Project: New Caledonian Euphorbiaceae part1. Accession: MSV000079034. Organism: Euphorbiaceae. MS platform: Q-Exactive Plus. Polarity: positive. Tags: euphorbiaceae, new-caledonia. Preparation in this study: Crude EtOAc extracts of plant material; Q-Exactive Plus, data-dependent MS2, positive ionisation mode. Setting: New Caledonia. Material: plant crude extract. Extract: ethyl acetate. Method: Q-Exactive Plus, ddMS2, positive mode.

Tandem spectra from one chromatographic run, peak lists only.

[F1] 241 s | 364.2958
LARGE (>40%): 72.0562,81.0704,364.2956
MEDIUM (10-40%): 60.0563,69.0704,93.0703,95.0859,107.0857,109.1015,210.1603,212.1755,228.1705,346.2853
SMALL (<10%): 67.0548,79.0548,97.0650,123.1167,133.1009,135.1166,150.1275,151.1118,194.1651

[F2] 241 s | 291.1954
LARGE (>40%): 79.0547,81.0703,93.0702,95.0859,105.0702,107.0858,109.0649,119.0856,131.0856,135.0804,145.1011,147.0804,161.1325
MEDIUM (10-40%): 55.0549,67.0548,97.1015,109.1013,117.0699,121.1013,133.1013,161.0962,273.1849

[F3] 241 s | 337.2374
LARGE (>40%): 69.0705,81.0703,85.0653,93.0702,95.0859,107.0857,109.0649,109.1014,119.0858,121.1013,123.0805,133.1013
MEDIUM (10-40%): 67.0549,123.1170,135.0805,135.1166,139.1120,145.1012,147.1168,149.0961,149.1324,159.1167

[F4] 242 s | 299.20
LARGE (>40%): 81.0703,95.0858,107.0858,119.0857,121.1016,131.0855,133.1012,145.1011,147.0800,147.1166,161.1322,171.1166,189.1274,281.1891,299.2003
MEDIUM (10-40%): 93.0703,105.0701,149.0959,159.1166,161.0958,197.1321,241.1585

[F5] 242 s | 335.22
LARGE (>40%): 81.0702,93.0704,95.0858,107.0858
MEDIUM (10-40%): 69.0703,97.0651,105.0701,109.0647,109.1015,119.0862,121.1016,125.0599,133.1013,135.0802,135.1166,151.1118,159.1166,161.1326,187.1479,335.2195
SMALL (<10%): 60.0563,149.1322

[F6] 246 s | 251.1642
LARGE (>40%): 119.0857,251.1640
MEDIUM (10-40%): 123.1169,133.1011,163.0751,187.1480
SMALL (<10%): 55.0549,69.0705,81.0703,83.0860,95.0858,107.0857,109.1014,120.0891,121.1013,131.0856,145.1011,147.1168,161.1324,177.0911,189.1636,233.1541

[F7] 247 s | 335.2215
LARGE (>40%): 107.0858,135.0804
MEDIUM (10-40%): 81.0704,93.0702,95.0858,105.0699,109.1012,111.0806,119.0855,121.1012,123.0803,133.1012,135.1166,137.0961,145.1013,147.1165,149.0965,153.0908,159.1169,163.1114,299.2001,335.2208

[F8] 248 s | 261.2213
LARGE (>40%): 95.0859,109.1014,111.0806,123.0805,189.1637,243.2105,261.2210
MEDIUM (10-40%): 81.0703,93.0703,107.0857,119.0856,121.1012,123.1169,133.1011,135.1168,137.0960,147.1167,149.1323,159.1166,161.1322,173.1324,187.1479

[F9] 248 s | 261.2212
LARGE (>40%): 81.0703,95.0858,109.1014,111.0806,123.0805,189.1636,243.2105,244.2140,261.2211
MEDIUM (10-40%): 107.0858,119.0857,121.1012,123.1168,133.1012,135.1168,137.0959,147.1167,149.1323,159.1167,161.1323,173.1323,187.1480

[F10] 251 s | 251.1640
LARGE (>40%): 251.1637
MEDIUM (10-40%): 119.0855,123.1168,177.1635,187.1478
SMALL (<10%): 69.0704,81.0703,93.0703,95.0857,105.0699,107.0857,109.1013,121.1011,133.1011,145.1010,147.1165,163.0749,163.1478,177.0907,205.1583,215.1428,233.1530

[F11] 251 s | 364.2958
LARGE (>40%): 69.0704,72.0562,81.0703,84.0812,98.0967,146.0923,208.1806,228.1705,364.2952
MEDIUM (10-40%): 60.0563,95.0859,109.1013,140.1180,152.1181,166.1338,180.1495,194.1648,196.1808,210.1600,234.1962,262.2271,332.2698

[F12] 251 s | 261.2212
LARGE (>40%): 81.0704,95.0858,109.1013,111.0806,119.0856,123.0805,147.1167,243.2106,261.2208
MEDIUM (10-40%): 93.0702,105.0701,107.0858,121.1012,123.1168,133.1011,135.1169,159.1166,161.1322,173.1322,187.1478,189.1633,201.1634

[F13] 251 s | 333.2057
LARGE (>40%): 81.0703,93.0703,95.0859,107.0857,109.1014,121.1013,135.0804,135.1168,151.0752,255.1740,273.1847,297.1847,315.1952,333.2053
MEDIUM (10-40%): 57.0706,67.0547,119.0857,133.1010,137.0595,213.1633,227.1794,287.2006

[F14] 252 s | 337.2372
LARGE (>40%): 69.0705,81.0703,83.0859,93.0702,95.0859,107.0857,109.1013,111.0807,121.1012,133.1012,147.1166,165.1275,277.2159
MEDIUM (10-40%): 55.0548,60.0563,67.0548,79.0547,119.0857,123.1170,135.1168,149.1323,151.1113

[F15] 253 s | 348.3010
LARGE (>40%): 60.0563,81.0703
MEDIUM (10-40%): 69.0705,72.0562,93.0703,95.0859,107.0858,135.1168,194.1651,196.1809
SMALL (<10%): 79.0547,82.0736,94.0735,109.1014,136.1200,137.1324,195.1686,197.1843,212.1756,330.2902,331.2935,348.3010

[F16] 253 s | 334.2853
LARGE (>40%): 60.0563,81.0703,121.1013
MEDIUM (10-40%): 69.0704,93.0703,95.0859,139.1117,196.1808,198.1600,334.2850
SMALL (<10%): 72.0562,79.0546,83.0497,122.1048,137.1324

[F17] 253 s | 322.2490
LARGE (>40%): 60.0563,93.0703,170.1287
MEDIUM (10-40%): 81.0703,107.0858,111.0807,135.1168,194.1652,304.2380,322.2486
SMALL (<10%): 55.0548,67.0548,69.0705,72.0561,79.0549,83.0860,91.0546,95.0859,97.0651,109.1014,149.0230,212.1754

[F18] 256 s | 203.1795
LARGE (>40%): 95.0859,105.0702,109.1014,119.0856,133.1012,147.1167,203.1794
MEDIUM (10-40%): 69.0704,81.0703,93.0703,107.0857,121.1012,123.1170,161.1325,175.1479
SMALL (<10%): 55.0549,67.0548,83.0859,91.0545,135.1167,145.1011,148.1198

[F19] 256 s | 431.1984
LARGE (>40%): 220.0869,313.1447,431.1977
MEDIUM (10-40%): 237.1134
SMALL (<10%): 119.0604,195.0916,221.0902,314.1481

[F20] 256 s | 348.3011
LARGE (>40%): 60.0563,81.0703
MEDIUM (10-40%): 69.0704,72.0561,93.0703,95.0859,107.0858,135.1167,194.1650,196.1807,330.2905,348.3004
SMALL (<10%): 79.0547,109.1013,137.1324,212.1760

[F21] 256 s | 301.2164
LARGE (>40%): 95.0859,107.0858,109.1013,119.0858,121.1014,133.1011,145.1011,159.1166,171.1166,173.1323,185.1325,187.1482,199.1479,201.1637,241.1947,255.2103,283.2057,301.2159
MEDIUM (10-40%): 81.0703,93.0702,135.1166,225.1638

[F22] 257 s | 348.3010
LARGE (>40%): 60.0563,81.0704
MEDIUM (10-40%): 69.0704,93.0703,95.0859,107.0858,194.1651,348.3009
SMALL (<10%): 70.0740,72.0562,79.0547,82.0737,94.0735,109.1015,135.1168,137.1324,195.1686,196.1809,197.1840,212.1757,330.2905,331.2928

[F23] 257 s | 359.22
LARGE (>40%): 328.0576,344.0525
MEDIUM (10-40%): 313.0343,329.0289,359.2193
SMALL (<10%): 64.9342,260.1038,275.1279,285.0389,288.0615,299.0549,300.0620,301.0334,314.0394,315.0498,326.0416,329.0624,341.2086,343.0445,345.0555

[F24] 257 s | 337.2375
LARGE (>40%): 69.0705,81.0704,93.0701,95.0860,107.0856,109.0651,109.1016,121.1014,133.1007,163.1122
MEDIUM (10-40%): 111.0806,113.0962,119.0858,123.1171,135.1167,137.0963,139.1112,145.1012,147.1168,159.1166,161.0960,161.1324

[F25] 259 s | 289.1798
LARGE (>40%): 289.1797
MEDIUM (10-40%): 57.0342,119.0857,159.0804,271.1690
SMALL (<10%): 55.0550,67.0548,79.0547,81.0704,91.0546,95.0859,105.0702,107.0494,107.0857,109.1013,121.0650,131.0854,135.0804,147.0802,161.0959,215.1429,233.1536

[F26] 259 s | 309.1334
LARGE (>40%): 223.0602
MEDIUM (10-40%): 69.0705,225.0393,235.0601
SMALL (<10%): 81.0703,181.0498,205.0493,207.0293,207.0653,209.0447,221.0808,224.0632,232.1093,241.0859,245.1181,249.0754,255.1012,273.1125,291.1227,309.1331

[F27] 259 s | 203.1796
LARGE (>40%): 95.0860,109.1015,133.1013,147.1168,203.1795
MEDIUM (10-40%): 69.0705,81.0704,105.0702,107.0858,119.0857,121.1013,123.1170,161.1324
SMALL (<10%): 55.0549,67.0549,83.0859,91.0547,93.0702,135.1168,145.1008,148.1204,175.1479

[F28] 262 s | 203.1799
LARGE (>40%): 95.0861,133.1015,147.1171,203.1798
MEDIUM (10-40%): 69.0706,81.0705,93.0705,105.0704,107.0860,109.1017,119.0859,121.1015,123.1170,161.1325,175.1484
SMALL (<10%): 55.0550,67.0548,91.0549,157.1015,161.0964,175.1121,185.0964

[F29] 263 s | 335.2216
LARGE (>40%): 60.0562,69.0703,81.0703,93.0701,95.0856,107.0857,119.0854,121.1012
MEDIUM (10-40%): 67.0547,79.0547,85.0288,91.0545,95.0494,105.0699,109.0646,109.1013,131.0853,133.1011,135.1165,145.1012,147.1170,159.1166

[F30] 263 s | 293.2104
LARGE (>40%): 67.0548,69.0705,81.0703,93.0702,95.0857,107.0857,109.1012,121.1009
MEDIUM (10-40%): 55.0549,79.0547,91.0545,95.0494,105.0699,119.0853,131.0856,133.1011,145.1008,147.1164,149.0960,151.1110,275.1996,293.2103

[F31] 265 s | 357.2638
LARGE (>40%): 67.0548,81.0703,95.0858,109.1014,121.1013,135.1167,261.2210,279.2316
MEDIUM (10-40%): 69.0704,79.0547,83.0858,93.0702,97.1017,107.0857,123.1169,133.1014,139.1116,140.1180,147.1166,149.1323,161.1320,243.2101

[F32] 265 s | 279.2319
LARGE (>40%): 67.0549,81.0704,93.0703,95.0859,109.1015
MEDIUM (10-40%): 55.0549,69.0705,79.0548,83.0860,96.0811,97.1016,98.0968,107.0858,119.0857,121.1013,123.1169,133.1013,135.1169,147.1168,161.1324,236.2009,261.2209

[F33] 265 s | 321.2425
LARGE (>40%): 67.0549,79.0547,81.0704,93.0703,95.0859,107.0858,121.1014,135.1168,145.1011
MEDIUM (10-40%): 55.0549,69.0705,83.0860,105.0702,109.1014,119.0857,133.1011,147.1166,149.1325,159.1167,161.1325,173.1323,261.2214

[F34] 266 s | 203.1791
LARGE (>40%): 95.0858,109.1012,133.1010,147.1165,203.1791
MEDIUM (10-40%): 69.0704,81.0702,105.0700,107.0856,119.0855,121.1011,123.1167,161.1321
SMALL (<10%): 55.0547,67.0546,83.0858,91.0546,93.0702,134.1044,135.1163,148.1198,175.1477

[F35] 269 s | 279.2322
LARGE (>40%): 67.0548,81.0704,95.0859,109.1014
MEDIUM (10-40%): 55.0549,69.0705,79.0547,83.0859,93.0702,96.0811,98.0968,105.0703,107.0858,119.0856,121.1013,123.1169,133.1011,135.1169,147.1167,149.0233,236.2010
SMALL (<10%): 111.0804

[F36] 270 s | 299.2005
LARGE (>40%): 199.1480,241.1584,253.1948,299.2003
MEDIUM (10-40%): 81.0704,95.0858,107.0857,119.0856,121.1014,135.1168,137.0595,147.1171,157.1010,163.1479,173.1319,183.1168,197.1323,211.1479,217.1585,257.1893,271.2054,281.1890

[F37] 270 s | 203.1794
LARGE (>40%): 95.0859,105.0701,119.0856,147.1167,203.1793
MEDIUM (10-40%): 81.0704,107.0858,109.1014,121.1013,123.1168,133.1011,161.1325
SMALL (<10%): 55.0549,67.0548,69.0704,83.0859,91.0546,93.0702,135.1167,148.1200,160.1244,175.1482

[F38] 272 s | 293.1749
LARGE (>40%): 119.0857,187.1480,293.1747
MEDIUM (10-40%): 95.0859,107.0858,133.1011,145.1011,147.1166,151.1117,159.1166,163.0751,189.1637,205.1585
SMALL (<10%): 81.0704,93.0703,95.0494,105.0702,109.1013,121.1014,163.1115,215.1430,233.1535

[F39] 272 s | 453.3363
LARGE (>40%): 81.0703,95.0858,105.0701,107.0857,109.1014,119.0856,121.1012,133.1012,135.1168,145.1011,147.1167,159.1167,161.1323,173.1326,175.1480,187.1481,189.1636,199.1479,201.1635
MEDIUM (10-40%): 93.0703,123.1168,185.1324

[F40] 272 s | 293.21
LARGE (>40%): 119.0856,145.1011,151.1117,187.1480
MEDIUM (10-40%): 67.0549,81.0703,93.0701,95.0495,95.0859,105.0701,107.0858,109.1014,121.1014,133.1011,147.1166,159.1167,163.0750,163.1116,189.1633,205.1588,215.1424,233.1525

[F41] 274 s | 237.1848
LARGE (>40%): 71.0497,149.1323
MEDIUM (10-40%): 81.0704,89.0601,93.0702,95.0858,105.0702,107.0857,109.1014,121.1011,127.1117,145.1010,147.1166
SMALL (<10%): 53.0029,55.9350,69.0704,119.0856,133.1011,151.1114,190.1668,201.1633,219.1741

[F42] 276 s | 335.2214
LARGE (>40%): 135.0805
MEDIUM (10-40%): 95.0859,107.0858,119.0857,121.1014,135.1167,149.0962,153.0910,161.1325,257.1901,275.2006,299.2006,335.2215
SMALL (<10%): 109.1014,111.0808,133.1012,139.0754,163.1117,239.1793,249.1485,281.1901,317.2116

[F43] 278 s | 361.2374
LARGE (>40%): 81.0703,93.0703,95.0859,107.0858,109.1014,121.1013,123.1170,125.0599,135.1169,137.0961,151.0754
MEDIUM (10-40%): 105.0701,111.0806,119.0857,133.1015,135.0803,139.1117,145.1011,147.1167,159.1170,179.1065,255.2106

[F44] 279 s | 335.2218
LARGE (>40%): 121.1013,135.0804
MEDIUM (10-40%): 81.0703,93.0702,95.0858,107.0858,109.1016,111.0805,119.0856,123.1170,133.1011,135.1170,147.1165,149.0960,153.0909,159.1169,161.1323,163.1117,257.1901,275.2003,299.2006,335.2206

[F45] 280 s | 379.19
LARGE (>40%): 131.0491,135.0804
MEDIUM (10-40%): 95.0859,105.0700,107.0857,109.1014,119.0856,121.1012,133.1010,145.1010,147.1167,149.0959,159.1166,161.1323,213.1273,231.1380,283.2054
SMALL (<10%): 81.0702,93.0703,135.1164,147.0803,153.0907

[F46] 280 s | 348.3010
LARGE (>40%): 212.1756,348.3006
MEDIUM (10-40%): 60.0563,69.0704,81.0704,93.0702,95.0859,135.1168,153.1273
SMALL (<10%): 71.0497,72.0562,84.0559,107.0858,109.1011,112.0873,151.1115,194.1654,196.1817,213.1791,248.2120,280.2378,330.2903

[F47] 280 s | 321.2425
LARGE (>40%): 95.0858,109.1013,175.1118,227.1792,285.2208
MEDIUM (10-40%): 69.0704,81.0703,93.0703,105.0701,107.0858,121.1010,123.1171,131.0856,133.1012,135.1166,145.1009,153.1274,175.1479,183.1168,257.1905,267.2104,303.2319

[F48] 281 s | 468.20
LARGE (>40%): 105.0337,224.1068,407.1726
MEDIUM (10-40%): 106.0371,225.1102,408.1760,468.1974
SMALL (<10%): 91.0545,117.0699,119.0855,121.1015,135.1165,161.0962,162.0917,264.1373,274.0842,275.0872,385.1902,386.1953,409.1789

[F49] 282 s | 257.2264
LARGE (>40%): 201.1636,257.2261
MEDIUM (10-40%): 69.0705,81.0703,93.0703,95.0859,105.0701,107.0858,109.1014,119.0856,121.1013,123.1169,133.1012,135.1168,145.1011,147.1167,149.1326,159.1168,161.1323,173.1324,175.1479,187.1481

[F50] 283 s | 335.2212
LARGE (>40%): 81.0703,93.0703,95.0860,107.0857,109.1014,119.0856,121.1013,123.1166,133.1010,135.0802,135.1165,151.1116,161.1324
MEDIUM (10-40%): 69.0703,97.0650,111.0807,125.0596,149.0958,151.0753,163.1118,189.1276,299.1985

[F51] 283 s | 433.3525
LARGE (>40%): 57.0705,67.0547,81.0703,83.0859,93.0701,95.0859,107.0857,109.1014,121.1011,135.1168
MEDIUM (10-40%): 55.0548,69.0704,71.0859,79.0547,97.1014,119.0856,123.1168,127.1117,133.1013,147.1166,149.1322,361.3109

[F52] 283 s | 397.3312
LARGE (>40%): 57.0705,67.0548,81.0703,83.0859,93.0702,95.0858,107.0857,109.1013,121.1012
MEDIUM (10-40%): 55.0549,69.0704,71.0860,79.0547,97.0651,97.1015,105.0700,119.0856,123.1170,135.1167,149.1322,169.1586,361.3100

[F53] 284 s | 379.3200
LARGE (>40%): 57.0705,67.0547,69.0704,81.0702,93.0701,95.0858,107.0856,109.1013,121.1012
MEDIUM (10-40%): 55.0549,71.0860,79.0546,83.0859,97.1014,105.0700,119.0855,123.1168,133.1009,135.1166,147.1165,149.1323,361.3100

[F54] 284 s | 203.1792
LARGE (>40%): 95.0858,133.1010,147.1166,203.1792
MEDIUM (10-40%): 69.0704,81.0702,93.0702,105.0700,107.0857,109.1013,119.0855,121.1012,161.1322
SMALL (<10%): 67.0547,83.0859,84.9600,91.0545,123.1168,145.1010,159.1161,160.1231,175.1479

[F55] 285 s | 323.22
LARGE (>40%): 277.2159,305.2107
MEDIUM (10-40%): 81.0703,93.0702,95.0858,221.1535
SMALL (<10%): 60.0563,67.0548,69.0704,97.0650,107.0858,109.1012,121.1012,123.1168,133.1010,137.0963,147.1166,168.1133,179.1064,249.1488,287.2002,306.2136

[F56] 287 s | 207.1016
LARGE (>40%): 161.0960,189.0909
MEDIUM (10-40%): 115.9643,207.1013
SMALL (<10%): 81.0704,105.0702,119.0857,133.1011,133.9745,146.0726,147.1169,161.1318,162.0992,174.0681,184.9691,190.0942

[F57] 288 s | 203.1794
LARGE (>40%): 95.0858,109.1013,133.1011,147.1166,203.1792
MEDIUM (10-40%): 81.0703,93.0703,105.0700,107.0857,119.0856,121.1011,123.1167,161.1323,175.1476
SMALL (<10%): 67.0547,69.0704,84.9601,91.0543,135.1168,145.1010,159.1165,160.1207

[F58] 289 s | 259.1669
LARGE (>40%): 97.0651,199.1115,223.1115,241.1220
MEDIUM (10-40%): 163.0753,171.0802,175.0753,187.0753,195.1166,213.1271,217.1221,226.0985,259.1668
SMALL (<10%): 147.0801,159.0805,161.0595,165.0545,173.0596,189.1277,197.0957,224.1150,242.1257

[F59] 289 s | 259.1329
LARGE (>40%): 97.0651,199.1115,223.1114,241.1220
MEDIUM (10-40%): 147.0802,163.0752,171.0803,175.0751,187.0751,213.1271,217.1222,226.0984
SMALL (<10%): 159.0803,161.0597,165.0546,173.0596,189.0544,189.1275,195.1166,198.1037,224.1148,259.1330

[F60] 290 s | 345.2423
LARGE (>40%): 201.1635
MEDIUM (10-40%): 69.0704,81.0702,93.0702,95.0858,105.0700,107.0857,109.1012,119.0855,121.1011,133.1009,145.1009,147.1166,159.1164,173.1324,177.1272,187.1478,194.1647,227.1790,229.1588,267.2106,285.2210
